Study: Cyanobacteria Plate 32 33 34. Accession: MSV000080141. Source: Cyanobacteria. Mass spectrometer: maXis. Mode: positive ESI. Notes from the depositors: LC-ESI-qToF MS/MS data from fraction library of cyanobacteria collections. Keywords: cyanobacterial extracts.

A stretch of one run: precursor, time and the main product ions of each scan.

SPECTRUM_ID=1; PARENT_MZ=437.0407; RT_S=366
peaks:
435.0437,100
399.0675,42
437.0400,26
397.0685,25
285.1046,23
434.0495,20
263.1245,16
398.0692,14
140.0538,14
400.0727,13
286.1102,10
435.1433,8
287.0947,6
264.1229,5
$$$$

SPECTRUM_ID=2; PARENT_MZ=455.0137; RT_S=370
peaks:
298.9417,100
296.9438,60
455.0134,57
300.9393,50
140.0517,35
153.0450,31
145.0636,29
453.0158,27
154.0529,26
181.0409,20
168.9216,17
146.0736,15
117.0694,15
156.0504,13
$$$$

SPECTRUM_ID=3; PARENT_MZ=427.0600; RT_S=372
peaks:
140.0529,100
157.0781,32
183.0587,23
425.0634,21
141.0543,17
427.0591,16
142.0487,10
395.0732,8
98.0066,8
158.0817,7
257.9518,7
125.0294,7
285.1053,6
391.0869,6
$$$$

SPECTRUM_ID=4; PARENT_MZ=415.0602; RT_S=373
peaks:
256.9909,100
413.0630,63
155.0436,22
254.9928,20
258.9876,16
140.0528,15
183.0388,14
257.9934,13
117.0708,12
191.0203,12
415.0604,12
153.0464,12
124.9739,9
126.9700,9
$$$$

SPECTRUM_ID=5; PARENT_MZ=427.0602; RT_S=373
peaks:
140.0528,100
157.0805,39
427.0583,18
141.0573,14
425.0616,11
183.0591,10
98.0052,10
142.0476,9
395.0744,8
125.0291,7
99.0101,6
159.0772,6
389.0840,4
237.1062,4
$$$$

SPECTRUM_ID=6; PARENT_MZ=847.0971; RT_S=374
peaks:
433.0478,100
435.0435,71
397.0699,32
434.0499,32
285.1035,27
431.0494,24
436.0462,22
395.0731,18
437.0418,17
399.0672,16
398.0744,11
263.1209,8
396.0764,8
286.1077,6
$$$$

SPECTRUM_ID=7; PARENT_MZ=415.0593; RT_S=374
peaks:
256.9900,100
413.0619,54
155.0440,22
254.9926,18
140.0534,13
415.0585,12
191.0198,12
258.9871,11
153.0464,10
117.0705,10
257.9933,9
183.0383,9
124.9737,8
145.0651,7
$$$$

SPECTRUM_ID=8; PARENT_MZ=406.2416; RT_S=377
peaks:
252.9960,100
153.0468,28
189.0231,17
140.0529,16
181.0413,16
122.9763,15
117.0699,10
145.0650,6
253.9987,3
154.0529,3
148.9921,3
115.0540,3
125.0151,3
115.0310,2
$$$$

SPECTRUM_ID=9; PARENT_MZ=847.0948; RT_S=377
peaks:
435.0443,100
433.0461,96
285.1030,42
434.0485,39
397.0710,39
436.0461,31
431.0483,31
395.0706,27
437.0415,19
399.0671,18
398.0733,16
432.0526,15
396.0761,11
263.1219,11
$$$$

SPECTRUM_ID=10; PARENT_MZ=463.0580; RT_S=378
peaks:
219.0947,100
134.0965,72
244.9712,45
242.9747,34
179.0023,27
208.9932,25
206.9979,24
180.9994,22
220.0977,21
143.0257,19
188.0531,17
246.9683,14
135.0992,9
144.0322,9
$$$$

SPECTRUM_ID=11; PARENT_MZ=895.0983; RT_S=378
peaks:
485.0409,100
483.0440,67
447.0679,61
449.0650,48
487.0380,42
486.0441,24
484.0439,23
448.0695,20
433.0469,19
450.0655,13
397.0706,11
431.0482,11
395.0731,9
389.1077,7
$$$$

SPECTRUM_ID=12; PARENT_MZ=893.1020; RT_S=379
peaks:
483.0451,100
485.0426,96
447.0675,95
449.0664,50
484.0494,23
433.0460,22
487.0383,20
448.0710,18
486.0446,17
431.0496,17
395.0732,12
450.0660,11
451.0657,8
397.0688,7
$$$$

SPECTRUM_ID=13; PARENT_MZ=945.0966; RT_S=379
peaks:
483.0454,100
447.0687,89
485.0432,83
449.0656,49
487.0380,24
484.0489,24
448.0715,20
486.0453,16
450.0686,8
451.0616,7
206.9981,3
389.1082,3
488.0410,3
425.0862,3
$$$$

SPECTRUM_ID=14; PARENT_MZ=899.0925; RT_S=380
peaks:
485.0429,100
449.0655,89
487.0387,71
486.0458,36
451.0628,34
483.0427,31
450.0688,28
447.0696,27
433.0456,22
488.0421,22
397.0697,16
448.0704,15
435.0428,14
484.0467,14
$$$$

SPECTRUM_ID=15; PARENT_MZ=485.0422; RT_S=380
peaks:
447.0681,100
449.0658,100
485.0422,64
483.0438,41
448.0697,25
188.0527,21
450.0664,21
179.0015,11
143.0254,9
181.0007,7
451.0632,7
353.1317,7
134.0952,5
189.0552,5
$$$$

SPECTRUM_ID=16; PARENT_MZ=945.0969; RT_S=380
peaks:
483.0463,100
447.0696,98
485.0439,92
449.0664,58
484.0482,25
487.0390,23
448.0714,21
486.0450,17
450.0691,10
451.0637,8
389.1087,4
488.0412,4
219.0955,3
206.9978,2
$$$$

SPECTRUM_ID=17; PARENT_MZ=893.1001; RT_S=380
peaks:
485.0414,100
447.0675,96
483.0444,93
449.0653,50
431.0484,26
484.0484,23
487.0390,23
433.0461,22
486.0447,20
395.0733,13
285.1015,12
448.0700,12
450.0652,11
397.0713,7
$$$$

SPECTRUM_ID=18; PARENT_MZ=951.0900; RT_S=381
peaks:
485.0423,100
449.0657,79
487.0391,68
447.0681,44
486.0453,31
451.0624,26
483.0455,23
450.0678,22
488.0403,17
448.0715,13
484.0474,11
489.0359,10
452.0646,8
389.1104,3
$$$$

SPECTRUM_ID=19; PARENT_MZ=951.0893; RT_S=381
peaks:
449.0653,100
485.0430,86
487.0397,62
447.0691,39
486.0447,30
451.0631,28
450.0675,26
483.0448,21
488.0417,16
448.0718,12
489.0369,10
484.0466,8
452.0652,7
389.1081,4
$$$$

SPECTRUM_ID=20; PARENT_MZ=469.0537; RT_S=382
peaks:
219.0957,100
134.0967,89
246.9689,64
248.9656,59
182.9973,46
220.0987,44
145.0222,38
221.0928,37
210.9925,34
135.0993,30
180.9996,28
188.0525,24
247.9733,22
183.9997,16
$$$$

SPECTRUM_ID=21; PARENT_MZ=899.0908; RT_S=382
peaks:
449.0654,100
487.0378,95
485.0411,93
447.0677,49
483.0460,37
451.0627,31
486.0421,31
450.0639,28
433.0462,25
448.0704,24
488.0423,23
397.0658,21
489.0380,18
435.0435,18
$$$$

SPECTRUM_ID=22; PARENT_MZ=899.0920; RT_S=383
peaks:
485.0405,100
449.0644,67
487.0388,65
447.0678,28
486.0437,26
450.0651,23
451.0629,21
489.0335,20
433.0446,18
483.0436,16
488.0411,15
484.0475,12
435.0428,12
397.0715,10
$$$$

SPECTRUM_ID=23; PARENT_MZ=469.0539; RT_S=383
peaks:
134.0973,100
219.0962,88
248.9660,60
220.0994,50
182.9979,50
246.9691,45
145.0224,42
135.0997,38
181.0002,29
208.9951,28
210.9932,24
188.0536,20
221.0918,19
247.9706,19
$$$$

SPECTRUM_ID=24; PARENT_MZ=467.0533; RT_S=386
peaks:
219.0948,100
246.9684,75
134.0969,70
181.0000,46
220.0985,33
244.9714,28
182.9966,26
208.9946,24
145.0240,24
143.0245,23
188.0514,22
210.9915,21
221.0938,17
135.0996,16
$$$$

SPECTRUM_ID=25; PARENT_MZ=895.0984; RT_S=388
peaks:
485.0410,100
483.0436,74
447.0672,73
449.0642,56
487.0387,30
433.0465,21
486.0450,21
484.0474,20
448.0697,18
431.0482,16
450.0684,14
451.0644,12
488.0427,10
285.1046,9
$$$$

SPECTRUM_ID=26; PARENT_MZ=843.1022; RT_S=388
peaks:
433.0457,100
431.0491,71
395.0716,33
397.0704,32
435.0420,31
285.1039,29
434.0499,26
432.0495,22
436.0423,9
263.1244,7
437.0401,6
435.1245,4
398.0726,4
399.0639,4
$$$$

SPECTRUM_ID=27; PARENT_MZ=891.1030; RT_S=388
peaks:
483.0444,100
447.0661,75
485.0408,57
449.0652,30
431.0466,25
484.0464,24
448.0716,14
486.0435,12
389.1119,11
433.0450,10
395.0728,9
487.0371,8
450.0661,7
219.0943,6
$$$$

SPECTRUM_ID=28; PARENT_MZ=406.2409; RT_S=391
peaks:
252.9955,100
153.0469,26
189.0228,14
140.0526,14
181.0413,13
122.9766,10
145.0646,7
117.0684,6
253.9980,4
148.9926,4
115.0545,2
125.0146,2
217.0201,2
$$$$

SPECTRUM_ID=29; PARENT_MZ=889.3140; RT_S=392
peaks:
483.0438,100
447.0667,69
485.0425,56
429.2584,24
449.0639,21
431.0471,19
369.2400,19
484.0461,15
478.2935,13
433.0417,12
486.0473,11
448.0696,11
487.0385,10
370.2386,7
$$$$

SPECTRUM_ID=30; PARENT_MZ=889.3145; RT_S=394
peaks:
483.0434,100
447.0666,81
485.0405,47
449.0637,44
429.2605,26
448.0683,23
395.0699,23
431.0470,23
484.0450,21
369.2397,10
486.0479,9
425.0903,9
370.2463,8
487.0380,8
$$$$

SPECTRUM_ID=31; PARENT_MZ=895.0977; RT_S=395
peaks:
485.0415,100
483.0458,75
447.0661,72
449.0647,67
487.0407,56
484.0428,32
448.0662,32
486.0429,30
433.0469,20
450.0739,20
431.0495,17
451.0601,16
488.0425,12
397.0713,12
$$$$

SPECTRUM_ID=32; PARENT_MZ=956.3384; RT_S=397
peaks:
494.2885,100
276.1209,83
495.2918,31
447.0659,11
449.0659,10
277.1239,8
496.2920,7
476.2786,6
208.0962,5
485.0446,4
477.2826,4
462.2609,4
483.0403,4
216.1013,3
$$$$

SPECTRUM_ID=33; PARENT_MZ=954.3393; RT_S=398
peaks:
494.2877,100
276.1206,73
495.2899,29
277.1234,13
476.2718,13
447.0682,9
449.0598,7
485.0396,6
250.1046,5
487.0428,4
496.2955,4
462.2583,4
477.2814,4
483.0427,3
$$$$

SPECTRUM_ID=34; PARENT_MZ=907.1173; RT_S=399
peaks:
447.0677,100
485.0414,86
483.0437,86
449.0615,54
448.0689,39
487.0405,31
484.0473,29
494.2849,27
276.1210,25
409.0860,22
486.0449,20
445.0596,20
450.0650,18
451.0692,13
$$$$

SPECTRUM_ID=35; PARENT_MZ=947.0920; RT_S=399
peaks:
483.0419,100
485.0403,90
447.0680,81
449.0633,65
487.0358,31
448.0689,26
484.0444,23
486.0440,22
450.0652,14
451.0624,13
488.0380,13
489.0270,12
389.1060,11
206.9998,10
$$$$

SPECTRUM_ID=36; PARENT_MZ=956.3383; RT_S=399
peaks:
494.2873,100
276.1209,91
495.2915,41
447.0650,31
476.2821,17
277.1227,14
485.0428,13
483.0440,13
477.2800,12
496.2964,9
449.0640,9
250.1033,8
462.2642,8
168.1041,8
$$$$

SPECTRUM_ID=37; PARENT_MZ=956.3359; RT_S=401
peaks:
494.2885,100
221.1026,82
495.2913,36
276.1193,20
222.1054,13
496.2936,8
449.0726,6
447.0636,5
448.0708,5
220.0956,5
484.0451,4
139.1011,4
277.1227,4
450.0721,4
$$$$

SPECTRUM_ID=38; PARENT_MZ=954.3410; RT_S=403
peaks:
494.2869,100
221.1019,82
495.2906,40
222.1047,13
276.1224,13
496.2920,12
447.0647,8
162.0900,7
449.0586,6
161.0805,5
146.0575,4
220.0892,4
485.0403,3
476.2704,3
$$$$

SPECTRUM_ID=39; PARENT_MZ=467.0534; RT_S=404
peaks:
219.0943,100
134.0955,90
246.9683,58
145.0230,49
180.9995,47
135.0989,34
221.0889,31
208.9934,30
244.9733,30
182.9967,28
220.0966,27
178.9996,19
210.9920,17
143.0259,17
$$$$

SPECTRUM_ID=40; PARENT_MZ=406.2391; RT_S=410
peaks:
252.9946,100
153.0459,26
122.9747,24
140.0520,21
181.0410,16
117.0700,15
189.0236,15
145.0657,10
253.9998,7
118.0746,7
148.9934,7
372.2339,6
115.0321,6
115.0526,6
$$$$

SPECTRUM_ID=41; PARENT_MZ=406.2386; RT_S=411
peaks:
252.9953,100
153.0459,45
117.0683,24
181.0419,20
140.0522,16
189.0221,14
122.9750,13
145.0634,12
115.0534,8
388.2295,7
253.9994,7
406.2442,7
217.0144,7
$$$$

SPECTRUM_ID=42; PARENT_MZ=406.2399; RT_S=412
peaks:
252.9956,100
153.0462,33
181.0432,21
145.0632,18
122.9751,15
189.0222,15
372.2296,10
115.0532,9
117.0708,9
406.2386,8
148.9909,8
176.9860,7
140.0523,7
113.0136,7
$$$$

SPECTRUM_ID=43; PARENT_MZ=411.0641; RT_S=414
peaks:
254.9923,100
252.9941,82
411.0632,60
153.0462,55
409.0655,46
140.0532,37
181.0408,31
117.0697,30
256.9908,27
155.0431,22
189.0208,18
191.0228,17
150.9886,16
124.9731,16
$$$$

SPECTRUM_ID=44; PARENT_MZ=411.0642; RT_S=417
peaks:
254.9929,100
252.9945,68
411.0634,61
409.0663,54
153.0461,44
117.0682,42
140.0523,34
256.9887,26
155.0443,25
189.0226,24
181.0409,23
122.9756,23
145.0633,18
255.9944,17
$$$$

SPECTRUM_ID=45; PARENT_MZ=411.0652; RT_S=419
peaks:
254.9924,100
252.9959,100
411.0661,93
153.0468,84
117.0704,61
140.0524,60
409.0680,55
189.0229,40
181.0411,40
191.0217,35
256.9886,33
122.9761,31
145.0652,28
124.9727,28
$$$$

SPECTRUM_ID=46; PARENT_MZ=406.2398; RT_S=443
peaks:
252.9954,100
153.0471,30
181.0396,28
189.0210,27
140.0538,25
122.9765,14
166.0700,13
115.0513,12
125.0146,9
117.0702,8
145.0636,8
254.9884,8
406.2434,7
372.2346,6
$$$$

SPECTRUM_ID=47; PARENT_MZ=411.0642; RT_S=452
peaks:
252.9950,100
254.9921,94
153.0468,74
411.0650,68
181.0403,66
409.0666,48
140.0525,46
191.0190,36
117.0687,29
155.0429,28
255.9929,25
122.9760,24
189.0230,21
145.0654,21
$$$$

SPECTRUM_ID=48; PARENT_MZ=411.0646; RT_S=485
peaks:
254.9916,100
153.0460,93
411.0661,81
252.9957,68
409.0671,55
140.0522,40
117.0698,37
189.0232,31
191.0197,28
181.0417,26
256.9883,25
122.9760,24
155.0441,19
124.9737,17
$$$$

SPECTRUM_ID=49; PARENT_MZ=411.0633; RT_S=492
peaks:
254.9920,100
411.0646,90
252.9938,87
153.0472,66
409.0648,59
140.0522,42
256.9885,41
181.0411,32
124.9729,30
189.0238,28
117.0698,27
191.0216,26
155.0438,21
255.9945,20
$$$$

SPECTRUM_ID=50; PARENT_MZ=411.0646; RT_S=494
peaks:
254.9924,100
252.9950,96
411.0645,72
140.0526,48
153.0470,40
189.0236,39
409.0664,33
117.0701,27
155.0424,25
256.9909,22
122.9761,21
191.0210,21
183.0366,17
124.9730,17
$$$$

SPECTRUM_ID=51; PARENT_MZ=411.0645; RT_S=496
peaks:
254.9928,100
252.9958,90
411.0645,72
409.0670,57
153.0457,50
140.0518,46
122.9770,41
117.0696,40
256.9870,34
145.0642,25
189.0237,25
155.0427,23
191.0192,20
181.0410,20
$$$$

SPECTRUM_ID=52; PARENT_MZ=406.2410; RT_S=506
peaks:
252.9954,100
153.0476,23
189.0238,21
140.0547,20
181.0435,15
148.9906,14
117.0689,12
166.0647,11
224.1096,10
372.2328,10
145.0630,9
122.9788,9
217.0193,8
178.0690,7
$$$$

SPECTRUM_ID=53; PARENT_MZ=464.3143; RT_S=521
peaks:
464.3128,100
382.3124,12
134.0943,9
219.0952,6
383.3169,5
139.0996,5
404.2923,4
221.0894,4
179.0075,4
208.9913,4
384.3171,3
244.9752,3
462.2976,3
145.0209,3
$$$$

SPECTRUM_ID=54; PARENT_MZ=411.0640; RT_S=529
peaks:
254.9912,100
252.9957,87
411.0622,73
409.0665,57
153.0463,54
256.9896,40
124.9735,36
117.0700,35
140.0537,32
189.0239,28
191.0211,27
253.9964,24
155.0432,24
181.0412,23
$$$$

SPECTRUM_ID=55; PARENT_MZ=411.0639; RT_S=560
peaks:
254.9917,100
252.9946,88
153.0474,64
140.0520,62
409.0656,59
411.0644,52
117.0712,32
256.9883,32
191.0201,32
155.0438,23
181.0420,21
189.0215,21
145.0651,19
255.9953,17
$$$$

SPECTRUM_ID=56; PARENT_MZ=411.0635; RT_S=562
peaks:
254.9908,100
153.0459,73
411.0630,65
252.9941,62
181.0409,37
409.0681,30
256.9870,29
117.0694,29
189.0231,28
140.0513,26
155.0429,24
145.0637,17
122.9749,16
115.0302,16
$$$$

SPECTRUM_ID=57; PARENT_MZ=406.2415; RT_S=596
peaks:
252.9938,100
189.0208,25
153.0452,24
122.9748,18
406.2427,16
154.0547,16
372.2379,15
140.0538,10
166.0685,9
224.1122,9
117.0694,8
302.1539,8
373.2408,8
181.0860,8
$$$$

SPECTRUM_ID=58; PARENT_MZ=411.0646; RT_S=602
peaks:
252.9956,100
254.9921,89
153.0466,61
140.0526,56
411.0651,52
409.0678,43
189.0239,33
256.9887,25
122.9767,22
145.0653,21
181.0439,21
155.0438,21
253.9974,19
115.0531,13
$$$$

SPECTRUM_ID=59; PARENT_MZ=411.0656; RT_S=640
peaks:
254.9921,100
411.0654,79
252.9954,78
153.0471,61
409.0674,59
117.0701,57
122.9758,44
140.0529,40
181.0410,36
189.0247,25
254.0007,21
256.9907,21
145.0663,18
155.0430,18
$$$$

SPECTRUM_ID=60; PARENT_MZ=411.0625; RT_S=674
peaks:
254.9905,100
411.0618,73
252.9937,56
153.0451,39
140.0513,33
409.0636,23
181.0421,22
256.9864,20
189.0209,20
117.0685,20
255.9956,14
191.0183,13
124.9726,12
146.0677,12
$$$$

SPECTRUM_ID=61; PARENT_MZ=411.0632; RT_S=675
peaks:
252.9946,100
254.9917,93
153.0463,54
411.0623,48
140.0522,43
409.0679,40
117.0688,27
181.0414,26
122.9765,24
256.9875,22
191.0213,16
253.9948,16
145.0640,15
125.0157,14
$$$$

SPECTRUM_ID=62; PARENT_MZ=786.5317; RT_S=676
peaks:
124.0866,100
123.0913,11
125.0853,10
495.2608,4
126.0666,3
496.2722,3
$$$$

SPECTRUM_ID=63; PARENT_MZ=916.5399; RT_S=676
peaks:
254.0990,100
172.0973,31
685.4319,22
686.4363,16
255.1031,12
224.1071,11
173.0991,7
257.0923,7
916.5404,5
255.1426,5
$$$$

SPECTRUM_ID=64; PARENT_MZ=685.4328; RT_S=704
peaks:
685.4342,100
372.2291,7
166.0672,5
$$$$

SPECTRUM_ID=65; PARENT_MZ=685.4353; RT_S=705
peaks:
685.4349,100
227.0845,7
172.0910,5
281.2747,5
$$$$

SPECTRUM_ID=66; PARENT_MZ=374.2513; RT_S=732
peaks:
374.2512,100
340.2062,8
152.0514,6
372.2397,6
178.0672,6
342.2289,6
180.0830,5
166.0684,5
114.0358,4
105.0711,4
103.0545,4
137.0381,4
343.2332,4
140.0516,4
$$$$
